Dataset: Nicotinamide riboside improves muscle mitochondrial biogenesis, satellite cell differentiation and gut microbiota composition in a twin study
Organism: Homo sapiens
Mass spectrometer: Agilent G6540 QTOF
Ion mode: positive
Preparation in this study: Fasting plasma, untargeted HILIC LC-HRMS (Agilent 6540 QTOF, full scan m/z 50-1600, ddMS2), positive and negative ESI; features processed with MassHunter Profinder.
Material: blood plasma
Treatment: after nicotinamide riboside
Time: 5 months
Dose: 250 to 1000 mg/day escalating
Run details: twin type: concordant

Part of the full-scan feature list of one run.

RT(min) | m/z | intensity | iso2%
1.31 | 518.323 | 1.5e4 | -
1.31 | 1063.673 | 1.2e4 | -
1.32 | 568.341 | 1.4e5 | 25
1.32 | 1039.673 | 1.2e4 | -
1.32 | 564.438 | 2.8e3 | -
1.33 | 494.324 | 2.5e4 | -
1.33 | 1019.701 | 1.1e4 | 16
1.33 | 1087.670 | 4.9e3 | -
1.33 | 1111.671 | 3.5e3 | -
1.33 | 538.387 | 3.5e3 | -
1.33 | 566.322 | 2.9e3 | -
1.33 | 1113.684 | 2.3e3 | -
1.34 | 544.340 | 3.3e5 | -
1.34 | 482.324 | 5.1e3 | 12
1.34 | 1091.699 | 4.9e3 | -
1.34 | 1089.684 | 3.8e3 | -
1.34 | 536.371 | 2.8e3 | -
1.35 | 546.354 | 1.1e5 | 15
1.35 | 1067.700 | 1.9e4 | -
1.35 | 158.104 | 4.3e3 | -
1.35 | 172.119 | 2.8e3 | -
1.36 | 114.066 | 2.0e6 | -
1.36 | 227.126 | 9.9e5 | 1
1.36 | 524.371 | 9.6e5 | 4
1.36 | 289.046 | 1.2e4 | 51
1.36 | 86.071 | 9.9e3 | -
1.36 | 59.060 | 4.5e3 | -
1.37 | 302.196 | 6.3e3 | -
1.38 | 1045.715 | 6.4e4 | -
1.38 | 158.154 | 1.2e4 | -
1.40 | 522.355 | 1.5e6 | -
1.40 | 1043.701 | 7.5e4 | -
1.40 | 542.323 | 7.1e4 | -
1.40 | 246.170 | 2.5e4 | 2
1.40 | 1065.683 | 1.2e4 | -
1.40 | 504.342 | 2.7e3 | -
1.40 | 560.309 | 2.4e3 | -
1.41 | 468.308 | 1.5e4 | -
1.41 | 1063.669 | 9.3e3 | -
1.41 | 1031.701 | 7.5e3 | -
1.41 | 280.154 | 6.1e3 | -
1.42 | 1041.686 | 1.0e5 | -
1.42 | 510.356 | 8.9e4 | 5
1.42 | 1029.689 | 9.9e3 | -
1.42 | 585.270 | 6.6e3 | -
1.42 | 1061.654 | 5.8e3 | -
1.42 | 1104.602 | 2.5e3 | 61
1.43 | 520.340 | 2.5e6 | -
1.43 | 1039.674 | 1.5e5 | -
1.43 | 509.344 | 4.7e3 | -
1.43 | 502.329 | 3.4e3 | -
1.43 | 558.295 | 2.8e3 | -
1.44 | 1015.673 | 3.9e5 | 26
1.44 | 1005.691 | 7.2e3 | 19
1.44 | 1037.654 | 5.5e3 | -
1.44 | 1534.996 | 3.5e3 | 51
1.45 | 508.373 | 2.9e4 | -
1.45 | 1510.999 | 6.3e3 | 41
1.46 | 496.340 | 5.9e6 | 4
1.46 | 991.672 | 7.8e5 | 16
1.46 | 184.073 | 2.1e4 | -
1.46 | 1486.999 | 1.1e4 | 33
1.46 | 478.328 | 1.0e4 | -
1.46 | 1003.697 | 6.3e3 | -
1.46 | 125.000 | 4.5e3 | -
1.46 | 554.391 | 3.7e3 | -
1.46 | 500.349 | 3.5e3 | -
1.47 | 1013.652 | 1.7e4 | -
1.48 | 518.322 | 6.6e4 | -
1.48 | 534.294 | 7.3e3 | 12
1.49 | 989.653 | 3.4e4 | -
1.50 | 494.324 | 2.4e5 | -
1.50 | 508.340 | 7.7e3 | -
1.50 | 977.658 | 6.7e3 | 17
1.50 | 987.636 | 2.4e3 | -
1.51 | 482.325 | 7.3e4 | 4
1.51 | 202.180 | 5.2e4 | -
1.51 | 516.305 | 3.2e3 | -
1.52 | 482.358 | 6.8e4 | -
1.53 | 319.166 | 3.2e3 | -
1.53 | 132.102 | 2.9e3 | -
1.53 | 286.105 | 2.5e3 | -
1.54 | 137.046 | 5.4e4 | 1
1.54 | 250.105 | 3.2e3 | -
1.54 | 266.139 | 2.9e3 | -
1.55 | 338.342 | 5.6e3 | -
1.56 | 963.641 | 2.3e3 | 20
1.57 | 468.309 | 1.2e5 | 4
1.57 | 247.145 | 5.1e4 | -
1.57 | 188.071 | 4.3e3 | -
1.58 | 490.290 | 3.8e3 | -
1.59 | 244.155 | 4.1e3 | -
1.63 | 496.420 | 2.3e3 | -
1.64 | 130.109 | 3.6e4 | -
1.64 | 151.144 | 2.6e4 | -
1.64 | 76.076 | 2.4e4 | -
1.64 | 166.073 | 8.0e3 | -
1.64 | 257.150 | 2.9e3 | -
1.64 | 112.050 | 2.2e3 | -
1.65 | 258.109 | 2.5e3 | -
1.68 | 304.212 | 2.7e4 | 4
1.68 | 466.328 | 2.2e3 | -
1.70 | 310.311 | 4.0e3 | -
1.71 | 232.155 | 5.4e4 | 2
1.71 | 181.053 | 4.0e3 | -
1.71 | 663.454 | 2.2e3 | -
1.73 | 243.184 | 7.6e3 | -
1.73 | 526.293 | 3.5e3 | 15
1.73 | 103.955 | 3.0e3 | -
1.75 | 502.292 | 3.9e3 | -
1.77 | 177.102 | 9.1e3 | -
1.78 | 160.076 | 8.4e3 | -
1.80 | 438.298 | 2.6e3 | -
1.81 | 480.308 | 2.3e3 | -
1.84 | 228.196 | 2.9e3 | -
1.85 | 312.130 | 2.5e3 | -
1.86 | 160.133 | 3.3e3 | -
1.88 | 478.293 | 4.7e3 | -
1.88 | 243.134 | 4.2e3 | -
1.89 | 271.093 | 5.2e3 | -
1.92 | 240.102 | 4.8e3 | -
1.98 | 526.294 | 2.4e4 | 14
1.98 | 548.275 | 6.0e3 | 14
2.01 | 144.982 | 9.1e3 | -
2.02 | 502.293 | 2.5e4 | -
2.02 | 524.275 | 6.0e3 | -
2.02 | 352.165 | 2.6e3 | -
2.03 | 601.266 | 2.9e3 | 12
2.04 | 512.335 | 1.4e4 | 5
2.05 | 504.306 | 5.0e3 | -
2.06 | 482.324 | 8.1e3 | 7
2.09 | 265.119 | 5.6e4 | -
2.09 | 287.101 | 2.5e4 | 2
2.09 | 480.309 | 1.4e4 | -
2.09 | 309.156 | 8.9e3 | -
2.09 | 130.050 | 2.5e3 | -
2.10 | 303.075 | 3.2e3 | -
2.14 | 482.405 | 4.2e3 | -
2.16 | 478.293 | 2.9e4 | -
2.16 | 500.275 | 8.2e3 | -
2.19 | 121.051 | 9.1e3 | -
2.21 | 454.293 | 1.1e4 | 4
2.21 | 476.276 | 5.1e3 | -
2.23 | 130.061 | 3.2e3 | -
2.24 | 160.133 | 9.6e4 | -
2.25 | 218.139 | 6.6e4 | 1
2.30 | 138.055 | 3.7e3 | -
2.33 | 146.980 | 4.3e3 | -
2.39 | 137.071 | 3.5e4 | -
2.57 | 276.183 | 3.3e3 | -
2.58 | 118.086 | 4.7e3 | -
2.58 | 160.133 | 3.5e3 | -
2.75 | 284.295 | 2.8e3 | -
2.81 | 158.118 | 2.2e3 | -
2.83 | 627.534 | 4.1e3 | -
2.93 | 408.368 | 2.4e3 | -
2.95 | 350.326 | 2.4e3 | -
3.08 | 150.113 | 2.6e3 | -
3.11 | 526.431 | 3.5e3 | -
3.14 | 84.911 | 3.1e3 | -
3.17 | 468.389 | 2.6e3 | -
3.22 | 204.123 | 9.9e5 | 1
3.22 | 145.050 | 2.9e3 | -
3.23 | 85.028 | 3.2e3 | -
3.28 | 242.079 | 3.0e3 | -
3.29 | 542.728 | 6.5e3 | 49
3.29 | 710.650 | 3.4e3 | -
3.29 | 794.609 | 2.8e3 | -
3.30 | 1046.491 | 2.5e3 | -
3.31 | 81.988 | 3.8e3 | -
3.31 | 878.571 | 3.3e3 | 84
3.31 | 1048.489 | 2.9e3 | 41
3.31 | 1132.451 | 2.6e3 | -
3.31 | 460.765 | 2.4e3 | -
3.32 | 962.533 | 3.2e3 | 85
3.33 | 459.304 | 2.3e3 | -
3.34 | 122.924 | 4.2e4 | 14
3.34 | 290.846 | 1.6e4 | 29
3.34 | 206.885 | 1.4e4 | -
3.34 | 458.767 | 5.2e3 | -
3.34 | 208.884 | 2.8e3 | -
3.35 | 626.688 | 3.0e3 | -
3.35 | 796.607 | 2.8e3 | -
3.35 | 1216.413 | 2.2e3 | -
3.36 | 79.990 | 3.9e4 | -
3.40 | 158.117 | 2.5e3 | -
3.41 | 262.757 | 3.0e3 | -
3.41 | 859.567 | 2.3e3 | -
3.42 | 112.896 | 2.1e4 | -
3.42 | 114.893 | 9.6e3 | -
3.42 | 260.761 | 3.2e3 | -
3.42 | 376.297 | 2.7e3 | -
3.42 | 188.826 | 2.4e3 | -
3.42 | 1006.072 | 2.3e3 | -
3.42 | 1008.070 | 2.2e3 | -
3.43 | 262.759 | 3.7e3 | -
3.43 | 336.691 | 3.1e3 | -
3.43 | 186.828 | 2.4e3 | -
3.52 | 173.092 | 2.8e3 | -
3.52 | 922.009 | 2.6e3 | -
